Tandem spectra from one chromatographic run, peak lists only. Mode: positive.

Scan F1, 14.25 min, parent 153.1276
55.9353:7 73.9457:3 89.9405:6 90.9483:6 93.0705:3 97.0654:5 107.0860:4 107.9509:39 109.1016:3 117.9352:11 125.9613:7 135.1171:4 135.9455:100 153.1276:10

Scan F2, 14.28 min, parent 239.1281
57.0708:3 59.0500:33 81.0706:5 89.0604:7 91.0549:17 95.0861:6 105.0340:88 106.0374:4 109.1017:5 119.0859:5 149.0599:3 163.0755:100 164.0789:7 221.0847:5

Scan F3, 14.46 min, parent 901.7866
67.0551:60 69.0707:61 79.0550:27 81.0706:100 83.0863:66 95.0862:98 97.1017:51 109.1017:74 121.1015:68 123.1172:31 135.1171:61 339.2880:53 603.5349:41 619.5293:28

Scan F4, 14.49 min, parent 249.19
57.0708:4 59.0501:4 61.0405:4 81.0707:3 93.0705:4 109.1017:4 118.0782:35 133.1015:8 150.0678:25 160.1250:23 161.0964:100 162.0996:8 176.1200:11 177.9676:4

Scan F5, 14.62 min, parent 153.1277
55.9353:7 73.9457:3 89.9405:6 90.9483:7 93.0705:3 97.0654:4 107.0861:3 107.9509:39 109.1017:3 117.9352:11 125.9613:7 135.1171:4 135.9455:100 153.1276:10

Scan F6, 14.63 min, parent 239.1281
59.0500:34 69.0707:3 81.0706:5 89.0604:6 91.0549:18 95.0862:6 105.0340:92 106.0374:4 109.1017:5 119.0860:6 149.0600:3 163.0756:100 164.0790:8 221.0847:5

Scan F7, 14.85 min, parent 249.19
59.0500:4 61.0405:5 79.0550:4 81.0706:4 93.0705:3 95.0862:4 101.0603:3 118.0781:38 133.1015:7 150.0678:26 160.1249:24 161.0963:100 162.0996:10 176.1198:11

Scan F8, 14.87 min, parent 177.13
59.0500:8 90.9484:4 96.9616:7 101.0603:3 107.9509:4 114.9720:7 128.9511:24 135.9456:13 149.0236:100 150.0269:9 158.9616:6 159.0807:3 159.9461:6 177.1277:26

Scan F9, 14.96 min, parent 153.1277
55.9353:7 73.9457:3 89.9405:6 90.9483:6 93.0705:3 97.0654:4 107.0860:3 107.9509:39 109.1016:3 117.9352:12 125.9613:7 135.1171:4 135.9455:100 153.1275:9

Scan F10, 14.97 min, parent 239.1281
59.0500:34 81.0706:5 89.0604:6 91.0549:15 95.0861:6 105.0340:90 106.0374:4 109.1017:4 119.0859:5 149.0600:4 163.0756:100 164.0790:8 195.1231:4 221.0847:4

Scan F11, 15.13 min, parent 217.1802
57.0708:4 61.0406:5 69.0707:100 70.0741:4 71.0864:6 73.0656:7 83.0863:5 85.1019:4 89.0604:18 95.0862:5 111.1174:96 112.1207:6 129.0702:7 129.1277:9

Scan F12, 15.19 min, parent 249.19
59.0501:4 61.0405:4 71.0864:4 95.0861:4 118.0781:34 123.0444:3 133.1014:7 150.0678:26 160.1249:22 161.0963:100 162.0996:7 176.1199:11 177.9672:3 230.8920:4

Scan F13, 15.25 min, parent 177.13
59.0501:8 90.9484:4 96.9616:5 101.0603:3 107.9510:4 114.9720:6 128.9511:22 135.9456:12 149.0236:100 150.0269:9 158.9616:6 159.0809:3 159.9461:6 177.1277:26

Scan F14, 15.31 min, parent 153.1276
55.9353:7 73.9457:3 89.9405:6 90.9483:7 93.0705:3 97.0654:5 107.0861:4 107.9509:40 109.1017:3 117.9352:11 125.9613:7 135.1171:5 135.9455:100 153.1276:11

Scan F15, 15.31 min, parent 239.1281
59.0500:34 69.0707:3 81.0706:5 89.0604:7 91.0549:18 95.0862:7 105.0340:93 106.0374:6 109.1017:5 119.0860:6 163.0756:100 164.0790:8 195.1230:5 221.0847:5

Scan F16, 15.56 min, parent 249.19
59.0500:4 61.0406:4 81.0706:5 93.0706:4 95.0862:4 118.0781:33 133.1015:8 150.0678:27 160.1249:22 161.0963:100 162.0996:7 176.1200:10 230.8920:3 231.2107:4

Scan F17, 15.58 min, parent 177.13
59.0500:8 90.9483:5 96.9615:6 101.0603:3 107.9509:5 114.9719:7 128.9511:25 135.9456:13 149.0236:100 150.0269:10 158.9615:6 159.0807:4 159.9461:6 177.1277:25

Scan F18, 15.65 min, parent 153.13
55.9353:7 89.9406:6 90.9484:6 93.0705:3 95.0862:3 97.0654:4 107.0861:4 107.9510:39 109.1017:3 117.9352:11 125.9614:6 135.1172:4 135.9456:100 153.1276:11

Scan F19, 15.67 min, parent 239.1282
59.0500:34 81.0706:5 89.0604:6 91.0549:17 95.0861:6 105.0340:89 106.0374:5 109.1017:5 119.0859:6 149.0600:5 163.0755:100 164.0789:7 195.1233:4 221.0848:4

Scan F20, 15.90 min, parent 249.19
57.0707:3 59.0500:4 61.0405:4 81.0706:4 118.0781:36 123.0443:4 133.1013:7 137.0599:3 150.0677:27 160.1248:23 161.0963:100 162.0996:9 176.1199:11 230.8920:5

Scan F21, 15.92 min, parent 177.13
59.0500:7 90.9484:5 96.9615:7 101.0603:3 107.9510:5 114.9720:8 128.9511:27 135.9456:14 149.0236:100 150.0269:9 158.9616:7 159.0807:3 159.9460:6 177.1277:24

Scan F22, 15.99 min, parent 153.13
55.9353:7 73.9457:3 89.9405:6 90.9483:7 93.0705:3 97.0654:4 107.0860:3 107.9509:39 109.1016:3 117.9352:11 125.9613:6 135.1171:4 135.9455:100 153.1275:9

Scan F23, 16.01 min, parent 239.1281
59.0501:33 81.0707:5 89.0604:6 91.0549:15 95.0862:6 105.0341:89 106.0374:5 109.1018:4 119.0860:5 149.0601:4 149.9726:3 163.0756:100 164.0790:8 221.0851:4

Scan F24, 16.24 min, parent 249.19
61.0405:3 79.0550:4 81.0707:4 118.0782:35 123.0445:4 133.1014:7 137.0601:4 150.0678:26 160.1249:20 161.0964:100 162.0997:8 176.1199:11 230.8918:4 231.2111:3

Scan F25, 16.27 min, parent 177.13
59.0501:8 90.9484:5 96.9616:7 107.9510:5 114.9720:8 128.9512:29 135.9456:15 146.9616:3 149.0237:100 150.0270:10 158.9617:7 159.0808:4 159.9462:7 177.1277:25

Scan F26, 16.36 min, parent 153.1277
55.9353:7 73.9457:3 89.9405:6 90.9483:6 93.0705:3 97.0654:4 107.0860:3 107.9509:39 109.1016:3 117.9352:12 125.9613:6 135.1171:4 135.9455:100 153.1275:9

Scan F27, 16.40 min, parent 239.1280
57.0708:3 59.0500:34 81.0706:5 89.0603:5 91.0549:15 95.0861:6 105.0340:91 106.0373:5 109.1017:5 119.0859:6 133.0862:4 163.0755:100 164.0789:8 221.0848:4

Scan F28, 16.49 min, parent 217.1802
57.0708:4 61.0405:6 69.0707:100 70.0740:4 71.0863:6 73.0656:6 83.0862:5 89.0604:18 95.0862:5 111.1173:94 112.1206:8 129.0702:7 129.1277:10 173.0810:4

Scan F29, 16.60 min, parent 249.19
59.0501:5 61.0405:5 71.0863:4 79.0550:4 95.0862:4 118.0782:34 133.1014:8 137.0599:4 150.0678:27 160.1249:23 161.0963:100 162.0995:9 176.1199:9 230.8922:4

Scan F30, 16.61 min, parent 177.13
59.0500:8 90.9484:4 96.9616:7 101.0603:3 107.9509:5 114.9719:7 128.9511:26 135.9456:15 149.0236:100 150.0269:10 158.9616:6 159.0807:3 159.9460:5 177.1277:25

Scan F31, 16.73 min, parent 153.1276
55.9353:8 73.9457:3 89.9405:6 90.9484:7 93.0705:3 97.0654:4 107.0861:4 107.9509:40 109.1017:3 117.9352:11 125.9614:6 135.1171:4 135.9455:100 153.1276:10

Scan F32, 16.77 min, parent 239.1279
59.0501:34 81.0707:5 89.0604:6 91.0549:14 95.0862:6 105.0341:88 106.0374:5 109.1018:5 119.0860:6 149.0600:4 163.0756:100 164.0790:7 195.1231:3 221.0850:3

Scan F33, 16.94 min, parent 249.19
59.0500:3 61.0405:4 81.0706:4 88.0762:3 115.0758:3 118.0781:38 123.0444:4 133.1015:8 150.0677:28 160.1249:22 161.0963:100 162.0997:8 176.1197:11 230.8926:3

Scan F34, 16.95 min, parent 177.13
59.0500:8 90.9484:5 96.9616:6 101.0603:3 107.9510:5 114.9720:7 128.9511:22 135.9456:13 149.0236:100 150.0269:10 158.9616:6 159.0807:4 159.9461:6 177.1277:26

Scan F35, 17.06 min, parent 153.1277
55.9353:7 73.9458:3 89.9406:6 90.9484:7 93.0706:3 97.0654:4 107.0861:3 107.9510:39 109.1017:3 117.9352:11 125.9614:7 135.1172:4 135.9456:100 153.1277:10

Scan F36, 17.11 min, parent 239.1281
59.0501:33 81.0707:5 89.0604:6 91.0550:15 95.0862:6 105.0341:87 106.0374:5 109.1017:5 119.0860:5 149.0600:3 163.0757:100 164.0790:7 195.1231:4 221.0850:4

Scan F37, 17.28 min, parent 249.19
57.0708:3 59.0500:5 61.0405:5 81.0706:4 95.0861:4 118.0781:37 123.0445:4 133.1014:8 150.0678:28 160.1249:22 161.0963:100 162.0996:7 176.1199:11 177.9675:4

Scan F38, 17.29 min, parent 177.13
59.0500:8 90.9483:5 96.9615:8 101.0603:3 107.9509:6 114.9719:8 128.9510:28 135.9456:15 149.0235:100 150.0269:10 158.9616:7 159.0807:4 159.9460:7 177.1276:28

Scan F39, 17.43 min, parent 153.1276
55.9353:7 73.9457:3 89.9405:6 90.9483:6 93.0705:3 97.0654:5 107.0861:4 107.9509:40 109.1016:3 117.9352:12 125.9613:7 135.1171:4 135.9455:100 153.1276:11

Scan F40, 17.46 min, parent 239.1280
59.0500:31 81.0706:5 89.0604:7 91.0549:16 95.0861:6 105.0340:90 106.0374:5 109.1016:4 119.0859:6 133.0861:3 163.0755:100 164.0789:9 195.1230:4 221.0845:4

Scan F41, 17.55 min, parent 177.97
59.0500:12 90.9483:8 96.9615:6 105.0340:15 107.9509:6 114.9719:7 119.0859:4 128.9510:23 135.9455:12 149.0235:100 150.0268:14 158.9615:6 159.9460:8 177.9673:4

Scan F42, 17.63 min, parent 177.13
59.0501:8 90.9484:4 96.9616:5 101.0604:3 107.9510:5 114.9720:6 128.9512:20 135.9457:11 149.0237:100 150.0269:9 158.9617:6 159.0808:3 159.9462:6 177.1278:25

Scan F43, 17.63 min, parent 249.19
59.0501:4 71.0863:4 81.0706:4 95.0862:4 118.0782:38 123.0446:4 133.1015:9 137.0600:4 150.0678:25 160.1250:21 161.0964:100 162.0996:8 176.1199:11 230.8923:4

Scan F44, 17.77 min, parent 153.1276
55.9353:7 73.9457:3 89.9405:6 90.9483:7 93.0705:3 97.0654:4 107.0860:4 107.9509:39 109.1016:3 117.9352:11 125.9613:7 135.1171:4 135.9455:100 153.1276:10

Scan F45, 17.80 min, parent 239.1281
59.0500:31 81.0706:4 89.0603:7 91.0549:15 95.0862:6 105.0340:91 106.0374:5 109.1017:5 119.0859:6 149.0599:4 163.0755:100 164.0789:8 195.1232:4 221.0848:4

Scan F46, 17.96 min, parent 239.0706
57.0708:3 59.0500:29 81.0706:3 89.0604:5 91.0549:15 95.0862:5 105.0340:86 109.1016:4 119.0859:6 149.0600:3 149.9725:3 163.0756:100 164.0790:4 221.0846:4

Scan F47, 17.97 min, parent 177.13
59.0500:8 90.9483:5 96.9615:7 101.0603:3 107.9509:5 114.9719:8 128.9511:28 135.9456:15 149.0235:100 150.0269:9 158.9616:7 159.0807:4 159.9460:6 177.1276:25

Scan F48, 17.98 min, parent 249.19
57.0708:4 61.0405:5 71.0864:4 81.0706:4 95.0862:4 109.1017:4 118.0781:35 133.1015:7 150.0677:23 160.1248:24 161.0963:100 162.0996:8 176.1198:11 177.9671:3

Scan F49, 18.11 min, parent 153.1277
55.9353:7 73.9457:3 89.9405:5 90.9483:6 93.0705:3 97.0654:4 107.0860:4 107.9509:39 109.1016:3 117.9352:12 125.9613:7 135.1171:4 135.9455:100 153.1275:10

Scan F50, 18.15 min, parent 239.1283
59.0500:32 81.0706:4 89.0603:5 91.0549:16 95.0861:6 105.0340:85 106.0373:5 109.1016:4 119.0859:7 149.0600:4 163.0755:100 164.0789:8 195.1229:4 221.0847:5

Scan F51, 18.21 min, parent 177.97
59.0500:11 90.9483:7 96.9615:5 105.0340:14 107.9509:5 114.9719:6 128.9510:20 135.9456:12 149.0235:100 150.0269:14 158.9616:5 159.0806:4 159.9460:9 177.9673:4

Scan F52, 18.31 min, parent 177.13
59.0500:8 90.9483:5 96.9615:8 101.0603:3 107.9509:6 114.9719:9 128.9510:28 135.9455:16 149.0235:100 150.0269:10 158.9615:8 159.0807:3 159.9460:6 177.1276:25

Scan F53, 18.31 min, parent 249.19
59.0501:4 61.0405:5 79.0550:3 81.0707:4 88.0764:3 118.0782:35 133.1016:6 137.0599:3 150.0678:24 160.1250:21 161.0963:100 162.0996:7 176.1200:9 230.8920:4

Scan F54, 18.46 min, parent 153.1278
55.9353:6 73.9458:3 89.9406:5 90.9484:7 93.0706:3 97.0654:4 107.0861:3 107.9510:39 109.1017:3 117.9352:12 125.9614:6 135.1172:4 135.9456:100 153.1276:9

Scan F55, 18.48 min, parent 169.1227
67.0551:14 81.0707:42 93.0706:44 95.0862:41 105.0705:11 107.0861:100 109.0654:23 109.1018:46 123.0809:22 123.1173:64 133.1015:39 151.0757:11 151.1121:46 169.1227:25

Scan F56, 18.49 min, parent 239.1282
59.0501:32 81.0707:5 89.0604:6 91.0549:16 95.0862:7 105.0341:85 106.0374:4 109.1017:5 119.0860:5 149.0600:5 163.0756:100 164.0790:6 183.1021:3 221.0849:4

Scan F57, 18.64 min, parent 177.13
59.0500:9 90.9483:5 96.9615:6 101.0603:3 107.9509:5 114.9719:7 128.9510:25 135.9455:14 149.0235:100 150.0268:10 158.9615:6 159.0806:3 159.9460:6 177.1276:27

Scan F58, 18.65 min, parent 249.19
57.0707:3 59.0500:5 61.0405:4 79.0550:4 81.0706:4 88.0764:4 118.0781:34 133.1014:7 137.0599:4 150.0678:24 160.1249:23 161.0963:100 162.0996:9 176.1199:12

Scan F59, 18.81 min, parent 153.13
55.9353:7 73.9457:3 89.9405:6 90.9483:6 93.0705:3 97.0653:4 107.0860:4 107.9509:39 109.1016:3 117.9352:11 125.9613:7 135.1171:4 135.9455:100 153.1275:10

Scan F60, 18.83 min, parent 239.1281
59.0501:33 81.0706:4 89.0604:6 91.0549:16 95.0862:5 105.0341:89 106.0375:4 109.1017:4 119.0860:5 149.0601:4 163.0756:100 164.0791:7 195.1230:4 221.0850:4

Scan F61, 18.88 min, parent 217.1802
57.0708:4 61.0405:5 69.0707:100 70.0740:4 71.0863:6 73.0656:6 83.0863:6 89.0604:19 95.0862:5 111.1173:94 112.1207:6 129.0702:7 129.1277:10 173.0811:5

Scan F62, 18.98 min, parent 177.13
59.0500:8 90.9484:5 96.9616:7 101.0603:3 107.9509:5 114.9720:7 128.9511:25 135.9456:14 149.0236:100 150.0269:10 158.9616:6 159.0807:3 159.9461:6 177.1277:26

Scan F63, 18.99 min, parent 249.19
59.0500:4 61.0405:4 79.0550:4 95.0862:4 109.1016:3 115.0758:3 118.0781:37 123.0444:3 133.1015:6 150.0678:26 160.1249:20 161.0963:100 162.0996:8 176.1199:11

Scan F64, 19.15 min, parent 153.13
55.9353:7 73.9457:3 89.9405:6 90.9483:7 93.0705:3 97.0654:4 107.0860:3 107.9509:40 109.1016:3 117.9352:11 125.9613:7 135.1171:4 135.9455:100 153.1275:10

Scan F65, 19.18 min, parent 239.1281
59.0500:33 69.0707:3 81.0706:5 89.0604:6 91.0549:15 95.0861:6 105.0340:89 106.0374:4 109.1017:5 119.0859:5 149.0599:3 163.0755:100 164.0790:7 221.0847:6

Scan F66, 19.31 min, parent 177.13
59.0500:8 90.9484:5 96.9615:7 101.0603:3 107.9509:5 114.9719:7 128.9510:26 135.9456:14 149.0235:100 150.0269:10 158.9615:6 159.0806:3 159.9460:6 177.1276:27

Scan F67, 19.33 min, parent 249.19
57.0708:3 59.0500:4 61.0405:4 79.0550:4 88.0764:3 109.1016:4 118.0781:33 133.1014:8 150.0677:25 160.1248:23 161.0963:100 162.0996:7 176.1198:12 230.8921:3

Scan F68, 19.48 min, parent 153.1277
55.9353:7 73.9457:3 89.9405:6 90.9483:7 93.0705:3 97.0654:4 107.0861:3 107.9509:40 109.1017:3 117.9352:12 125.9613:6 135.1171:4 135.9455:100 153.1276:9

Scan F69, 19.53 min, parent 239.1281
59.0501:31 81.0707:5 89.0604:6 91.0549:15 95.0862:6 105.0341:89 106.0374:5 109.1017:4 119.0860:6 149.0600:4 163.0756:100 164.0790:9 195.1232:4 221.0848:3

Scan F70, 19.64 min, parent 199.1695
69.0707:100 74.0972:15 81.0706:6 83.0862:12 93.0705:5 95.0862:6 97.1018:6 107.0861:6 111.0809:5 111.1173:72 112.1206:5 121.1015:7 163.1483:9 199.1697:5

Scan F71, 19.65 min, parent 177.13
59.0500:8 90.9483:5 96.9615:8 101.0602:3 107.9509:5 114.9719:8 128.9510:28 135.9455:15 149.0235:100 150.0268:9 158.9615:7 159.0806:4 159.9459:5 177.1275:25

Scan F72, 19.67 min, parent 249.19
59.0500:4 61.0405:4 79.0550:3 81.0706:4 115.0758:3 118.0781:37 123.0444:3 133.1014:7 137.0597:3 150.0677:25 160.1248:23 161.0962:100 162.0996:7 176.1198:10

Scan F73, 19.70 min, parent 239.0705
59.0501:32 81.0706:4 89.0604:6 91.0549:15 95.0862:5 105.0341:88 106.0374:3 109.1017:4 119.0860:5 149.0600:4 163.0756:100 164.0790:5 221.0851:4 221.1175:3

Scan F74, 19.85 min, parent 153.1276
55.9353:7 73.9458:3 89.9406:6 90.9484:7 93.0705:3 97.0654:4 107.0861:4 107.9510:40 109.1017:3 117.9352:11 125.9614:6 135.1172:4 135.9456:100 153.1276:10

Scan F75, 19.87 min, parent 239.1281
59.0501:33 81.0706:5 89.0604:7 91.0550:15 95.0862:5 105.0341:91 106.0375:5 109.1018:5 119.0860:5 149.0601:4 163.0757:100 164.0791:9 195.1233:4 221.0850:4

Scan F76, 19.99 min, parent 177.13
59.0500:8 90.9483:5 96.9615:7 101.0603:3 107.9509:5 114.9719:7 128.9510:26 135.9456:14 149.0235:100 150.0269:10 158.9616:6 159.0807:3 159.9460:5 177.1276:26

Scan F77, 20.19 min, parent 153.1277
55.9353:6 73.9457:3 89.9405:6 90.9483:7 95.0861:2 97.0654:4 107.0860:3 107.9509:39 109.1016:3 117.9351:12 125.9613:6 135.1171:4 135.9455:100 153.1275:9

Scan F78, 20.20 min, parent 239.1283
59.0500:32 81.0706:4 89.0604:6 91.0549:17 95.0861:6 105.0340:88 106.0373:4 109.1017:4 119.0858:5 123.1172:3 149.0600:4 163.0755:100 164.0790:8 221.0847:5

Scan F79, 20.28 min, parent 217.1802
57.0708:4 61.0405:6 69.0707:100 70.0741:4 71.0863:7 73.0656:6 83.0863:5 89.0604:19 95.0862:6 111.1173:96 112.1206:7 129.0702:7 129.1277:10 173.0811:4

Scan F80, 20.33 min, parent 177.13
59.0500:8 90.9484:5 96.9615:7 101.0603:3 107.9509:6 114.9720:7 128.9511:27 135.9456:15 149.0236:100 150.0269:10 158.9616:7 159.0807:3 159.9460:5 177.1276:26

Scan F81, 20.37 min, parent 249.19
59.0500:4 61.0405:5 79.0550:4 81.0706:4 95.0862:4 118.0781:36 133.1015:7 137.0599:4 150.0678:25 160.1249:20 161.0963:100 162.0997:7 176.1199:11 230.8920:4

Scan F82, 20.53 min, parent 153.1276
55.9353:7 73.9457:3 89.9405:6 90.9483:7 93.0705:3 97.0653:4 107.0860:3 107.9509:40 109.1016:3 117.9351:12 125.9613:7 135.1171:4 135.9455:100 153.1275:9

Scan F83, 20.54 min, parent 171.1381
69.0707:100 83.0862:44 89.0716:29 93.0705:41 95.0861:32 97.0654:38 107.0860:59 109.1017:36 111.0809:34 125.0964:65 135.1170:59 153.0912:59 153.1276:60 171.1382:52

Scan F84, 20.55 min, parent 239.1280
59.0500:34 69.0707:3 81.0707:4 89.0604:6 91.0549:15 95.0862:5 105.0340:89 106.0374:5 109.1017:5 119.0859:6 149.0600:4 163.0756:100 164.0790:7 221.0847:4

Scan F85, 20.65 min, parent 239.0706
57.0708:3 59.0500:32 81.0707:4 89.0604:5 91.0549:17 95.0862:6 105.0340:90 109.1017:5 119.0860:6 123.0444:3 149.0601:4 163.0756:100 164.0790:4 221.0849:5

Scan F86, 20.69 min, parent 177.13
59.0501:8 90.9484:6 96.9616:8 101.0603:4 107.9510:6 114.9720:9 128.9511:30 135.9456:17 149.0236:100 150.0269:10 158.9616:7 159.0808:4 159.9461:6 177.1277:25

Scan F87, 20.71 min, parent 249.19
61.0405:4 71.0864:4 81.0706:5 101.0603:4 109.1017:4 118.0781:35 123.0445:4 133.1014:7 150.0678:25 160.1249:21 161.0963:100 162.0996:7 176.1199:10 230.8921:5

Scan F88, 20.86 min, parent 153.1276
55.9353:7 73.9457:3 89.9405:6 90.9483:6 93.0705:2 97.0653:4 107.0860:3 107.9509:39 109.1016:3 117.9351:11 125.9613:7 135.1171:4 135.9455:100 153.1275:9

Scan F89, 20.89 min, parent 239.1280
59.0501:32 81.0706:5 89.0604:6 91.0549:16 95.0862:5 105.0341:87 106.0374:4 109.1017:5 119.0860:5 149.0601:4 163.0756:100 164.0790:9 195.1232:4 221.0851:4

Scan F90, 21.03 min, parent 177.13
59.0500:9 90.9483:5 96.9615:6 101.0602:4 107.9509:6 114.9718:8 128.9510:26 135.9455:13 149.0234:100 150.0268:10 158.9615:7 159.0805:4 159.9459:5 177.1275:25

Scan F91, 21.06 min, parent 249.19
59.0501:3 61.0405:5 88.0764:3 95.0861:3 118.0781:36 133.1014:9 137.0598:3 150.0677:25 160.1249:20 161.0963:100 162.0997:8 176.1198:10 230.8924:3 231.2110:3

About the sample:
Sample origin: Aspergillus aculeatus
Instrument: Q Exactive
Data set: FAC-MS A terreus
Accession: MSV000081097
